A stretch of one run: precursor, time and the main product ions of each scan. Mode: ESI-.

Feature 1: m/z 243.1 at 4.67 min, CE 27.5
large: m/z 125.0
small: m/z 168.9

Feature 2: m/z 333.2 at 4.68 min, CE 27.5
large: m/z 285.1 / 287.2
small: m/z 203.1 / 205.1 / 283.1 / 286.4 / 288.2 / 314.3 / 315.3

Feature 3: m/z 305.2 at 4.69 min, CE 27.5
large: m/z 277.1
small: m/z 278.1

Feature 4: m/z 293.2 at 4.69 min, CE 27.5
large: m/z 193.2 / 221.0 / 236.0 / 249.1

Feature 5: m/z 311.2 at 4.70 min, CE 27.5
large: m/z 249.2 / 293.2
small: m/z 250.2 / 294.2

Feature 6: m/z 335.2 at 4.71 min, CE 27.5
large: m/z 273.2 / 317.2
small: m/z 271.3 / 274.2 / 291.3 / 294.9 / 299.1 / 318.3

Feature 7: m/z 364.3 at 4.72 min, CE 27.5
large: m/z 246.1 / 320.2
small: m/z 247.2 / 290.1 / 319.0 / 321.3

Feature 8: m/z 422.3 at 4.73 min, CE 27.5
large: m/z 123.9 / 256.0 / 316.1
small: m/z 151.0 / 203.0 / 232.1 / 257.2 / 279.3 / 314.2 / 317.2 / 378.1 / 392.2 / 405.1 / 406.2

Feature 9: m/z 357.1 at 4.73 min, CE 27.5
large: m/z 314.2
small: m/z 294.9 / 297.2 / 311.6 / 312.6 / 313.2 / 339.2

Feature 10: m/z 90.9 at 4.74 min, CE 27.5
large: m/z 90.8
small: m/z 58.9 / 71.0 / 89.0

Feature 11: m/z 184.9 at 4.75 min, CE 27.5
large: m/z 88.9 / 141.0 / 167.0 / 185.1
small: m/z 87.1 / 96.9 / 115.1 / 122.7 / 126.9 / 137.1 / 153.1 / 154.9 / 157.1 / 166.1 / 171.2

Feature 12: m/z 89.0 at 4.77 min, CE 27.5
large: m/z 88.9

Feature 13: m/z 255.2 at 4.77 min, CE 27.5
large: m/z 110.9 / 210.2 / 211.0 / 223.2 / 237.0 / 255.2
small: m/z 86.9 / 137.2 / 150.1 / 183.1 / 184.0 / 192.2 / 193.2 / 199.1 / 209.1 / 213.1 / 214.1 / 236.1

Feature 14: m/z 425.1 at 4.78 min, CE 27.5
large: m/z 381.1
small: m/z 382.3

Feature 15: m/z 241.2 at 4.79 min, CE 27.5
large: m/z 141.1 / 223.1 / 224.2
small: m/z 125.0 / 195.2 / 196.1 / 197.1 / 198.1 / 225.0 / 241.1

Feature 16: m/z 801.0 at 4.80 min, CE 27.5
large: m/z 355.6 / 425.3 / 516.8 / 560.9 / 679.4 / 709.0 / 724.1 / 737.1 / 739.3 / 755.5 / 756.2 / 757.3 / 768.4 / 769.5 / 771.9 / 779.7 / 784.1 / 786.1

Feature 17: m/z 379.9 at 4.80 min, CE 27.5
large: m/z 347.9

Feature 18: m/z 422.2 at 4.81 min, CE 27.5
large: m/z 316.0
small: m/z 123.9 / 203.0 / 232.1 / 256.1 / 317.1

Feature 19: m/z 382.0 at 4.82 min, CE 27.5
large: m/z 348.9 / 350.0
small: m/z 337.3

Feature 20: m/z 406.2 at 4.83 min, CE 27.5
large: m/z 288.1 / 332.2 / 362.2
small: m/z 225.1 / 363.2 / 387.2

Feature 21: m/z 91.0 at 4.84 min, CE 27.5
large: m/z 90.9
small: m/z 58.9 / 71.0 / 89.0

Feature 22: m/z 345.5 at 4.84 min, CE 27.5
large: m/z 280.4 / 281.4 / 282.5 / 325.4
small: m/z 271.2 / 283.4 / 313.3 / 324.4 / 326.4

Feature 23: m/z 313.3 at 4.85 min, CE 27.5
large: m/z 251.2 / 295.2
small: m/z 252.2 / 296.2

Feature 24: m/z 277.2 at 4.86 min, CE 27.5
large: m/z 205.2 / 233.2
small: m/z 206.1 / 221.1 / 234.2

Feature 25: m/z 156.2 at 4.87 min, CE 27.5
large: m/z 156.2
small: m/z 58.1 / 70.9 / 100.1 / 109.1 / 110.9 / 111.9 / 113.0 / 113.9 / 124.9 / 126.9 / 137.1 / 139.1 / 140.9 / 147.2

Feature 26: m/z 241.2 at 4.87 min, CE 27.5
large: m/z 127.0 / 197.1 / 223.1
small: m/z 111.1 / 113.1 / 129.1 / 139.2 / 184.3 / 195.1 / 198.1 / 221.9 / 224.2 / 225.1 / 241.2

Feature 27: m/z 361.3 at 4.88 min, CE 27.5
large: m/z 299.2 / 343.2
small: m/z 300.3 / 317.2 / 318.3 / 344.4

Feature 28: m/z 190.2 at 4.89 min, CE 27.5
large: m/z 190.2
small: m/z 189.3

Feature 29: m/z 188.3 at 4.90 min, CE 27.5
large: m/z 188.5
small: m/z 59.1 / 82.9 / 98.9 / 125.1 / 142.9 / 159.0 / 163.0 / 169.0 / 170.1

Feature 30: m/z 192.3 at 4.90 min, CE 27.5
large: m/z 191.2
small: m/z 192.2

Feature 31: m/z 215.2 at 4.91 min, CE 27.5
large: m/z 169.1 / 197.0
small: m/z 179.1 / 195.2 / 198.2

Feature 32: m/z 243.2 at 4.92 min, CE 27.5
large: m/z 128.8 / 129.9 / 197.1 / 224.2 / 225.2
small: m/z 111.0 / 112.0 / 113.1 / 127.2 / 131.0 / 185.1 / 198.1 / 212.9 / 222.3 / 226.1 / 241.1 / 243.2

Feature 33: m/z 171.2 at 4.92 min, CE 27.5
large: m/z 171.1
small: m/z 127.1 / 153.1

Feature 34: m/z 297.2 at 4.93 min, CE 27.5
large: m/z 151.1 / 225.0
small: m/z 241.1

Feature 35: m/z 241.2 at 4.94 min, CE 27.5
large: m/z 112.9 / 127.0 / 223.2
small: m/z 97.0 / 129.1 / 184.2 / 197.1 / 224.2

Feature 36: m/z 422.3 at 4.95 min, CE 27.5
large: m/z 124.0 / 256.1 / 316.2
small: m/z 151.0 / 203.0 / 229.1 / 232.1 / 257.1 / 314.3 / 317.1 / 377.2 / 394.2

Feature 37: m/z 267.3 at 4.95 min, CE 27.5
large: m/z 157.1 / 179.1 / 223.1 / 249.1
small: m/z 85.0 / 167.1 / 169.2 / 180.1 / 181.1 / 195.1 / 204.2 / 205.2 / 224.2 / 248.1 / 250.2

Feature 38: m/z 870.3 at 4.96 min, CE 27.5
large: m/z 723.4 / 749.5 / 808.5
small: m/z 750.4 / 793.4 / 807.8

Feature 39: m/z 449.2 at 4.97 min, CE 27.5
large: m/z 385.2
small: m/z 243.0 / 285.2 / 355.2 / 386.2 / 404.3 / 431.2

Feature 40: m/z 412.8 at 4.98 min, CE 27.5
large: m/z 369.1

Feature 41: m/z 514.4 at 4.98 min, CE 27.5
large: m/z 514.3
small: m/z 351.3 / 353.3 / 354.3 / 369.1 / 370.3 / 371.4 / 388.3 / 430.2 / 432.3 / 450.4 / 451.4 / 469.2 / 470.3 / 495.5 / 496.4 / 497.4 / 512.2

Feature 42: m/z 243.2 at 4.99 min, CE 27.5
large: m/z 197.2
small: m/z 97.0 / 99.0 / 127.1 / 198.1 / 207.1 / 223.2 / 224.2 / 225.2 / 243.2

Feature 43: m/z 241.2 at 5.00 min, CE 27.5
large: m/z 157.0 / 223.1
small: m/z 83.0 / 139.0 / 197.2

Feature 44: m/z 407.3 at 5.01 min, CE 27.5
large: m/z 343.3 / 344.5 / 345.3
small: m/z 251.2 / 289.2 / 325.3 / 327.3 / 346.3 / 353.3 / 354.4 / 371.3 / 389.3

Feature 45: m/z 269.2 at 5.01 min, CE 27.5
large: m/z 169.1 / 251.2
small: m/z 171.1 / 197.1 / 223.2 / 252.2

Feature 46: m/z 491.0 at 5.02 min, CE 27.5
large: m/z 429.3 / 473.2
small: m/z 209.2 / 407.4 / 427.8 / 446.3 / 447.3 / 452.4 / 472.3 / 474.7 / 491.3

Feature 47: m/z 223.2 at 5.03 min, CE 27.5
large: m/z 141.0
small: m/z 96.0 / 123.9 / 205.1

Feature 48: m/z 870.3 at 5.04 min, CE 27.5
large: m/z 749.5 / 808.4
small: m/z 723.5 / 750.5 / 793.4

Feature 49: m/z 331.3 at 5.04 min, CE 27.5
large: m/z 313.2
small: m/z 314.3 / 331.3

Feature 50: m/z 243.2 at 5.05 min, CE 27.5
large: m/z 197.1
small: m/z 85.1 / 141.2 / 198.2 / 207.2 / 223.2 / 225.1

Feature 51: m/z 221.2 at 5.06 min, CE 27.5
large: m/z 177.0
small: m/z 123.0 / 203.1

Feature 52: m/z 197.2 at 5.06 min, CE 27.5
large: m/z 197.1
small: m/z 82.9 / 153.1 / 165.0 / 179.1 / 180.0 / 181.0

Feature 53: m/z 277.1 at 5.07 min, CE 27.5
large: m/z 205.1 / 233.1

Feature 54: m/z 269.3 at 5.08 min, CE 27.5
large: m/z 141.0 / 157.1 / 225.1 / 251.1
small: m/z 127.0 / 139.2 / 155.1 / 223.0 / 226.2 / 252.2 / 269.2

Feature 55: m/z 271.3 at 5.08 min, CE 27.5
large: m/z 211.2 / 225.2 / 226.2 / 253.2
small: m/z 209.1 / 212.2 / 252.2 / 254.3 / 269.2

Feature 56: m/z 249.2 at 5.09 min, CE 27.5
large: m/z 205.2
small: m/z 206.1

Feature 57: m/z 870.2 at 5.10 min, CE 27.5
large: m/z 723.4 / 749.4 / 808.5
small: m/z 750.4 / 793.4

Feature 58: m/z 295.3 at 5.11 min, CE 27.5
large: m/z 185.0 / 277.2
small: m/z 183.2 / 186.1 / 251.3 / 278.3

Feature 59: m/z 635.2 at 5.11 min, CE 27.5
large: m/z 407.3
small: m/z 307.1 / 381.1 / 408.2 / 463.3 / 481.3 / 482.3 / 543.3

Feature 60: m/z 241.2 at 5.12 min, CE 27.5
large: m/z 141.1

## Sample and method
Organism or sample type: Rattus norvegicus
MS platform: Thermo Q Exactive Orbitrap
Method: negative mode, reversed phase C18-PFP
Material: brain tissue
Sample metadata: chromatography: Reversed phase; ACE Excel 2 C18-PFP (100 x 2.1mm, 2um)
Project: Cocaine administration and withdrawal
